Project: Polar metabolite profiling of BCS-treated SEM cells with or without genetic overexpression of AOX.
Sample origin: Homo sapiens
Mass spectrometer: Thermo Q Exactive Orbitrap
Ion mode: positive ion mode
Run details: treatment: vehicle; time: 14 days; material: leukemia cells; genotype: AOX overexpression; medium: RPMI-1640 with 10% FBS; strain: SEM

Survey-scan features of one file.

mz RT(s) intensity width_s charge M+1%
183.101 131 4.1e5 9 - -
155.106 131 2.9e5 22 - -
299.195 131 2.8e5 6 - -
174.112 131 2.1e5 6 - -
170.096 131 2.1e5 415 - -
149.117 131 2.0e5 9 - -
199.169 131 1.9e5 12 - -
491.038 131 1.6e5 7 - -
236.148 131 1.4e5 10 - -
131.117 131 1.3e5 19 - -
86.060 131 1.2e5 88 - -
184.112 131 1.2e5 32 - -
371.313 131 1.1e5 150 - -
180.101 132 5.7e5 7 - -
245.174 132 5.4e5 7 - -
294.154 132 4.2e5 6 - -
277.127 132 4.1e5 6 - -
173.132 132 3.6e5 7 - -
274.273 132 3.5e5 13 - -
124.112 132 3.4e5 7 - -
413.019 132 3.2e5 7 - -
395.992 132 3.1e5 7 - -
138.127 132 3.0e5 7 - -
345.283 132 2.9e5 6 - -
282.145 132 2.6e5 6 - -
191.142 132 2.6e5 9 - -
202.180 132 2.6e5 13 - -
253.104 132 2.6e5 108 - -
227.177 132 2.4e5 7 - -
230.138 132 1.8e5 16 - -
72.044 132 1.8e5 7 - -
185.128 132 1.7e5 18 - -
83.085 132 1.7e5 10 - -
347.252 132 1.4e5 6 - -
300.288 132 1.4e5 9 - -
150.091 132 1.2e5 9 - -
647.454 132 1.1e5 162 - -
166.122 132 1.1e5 18 - -
450.319 134 4.0e5 9 1 34
432.308 134 3.6e5 9 1 44
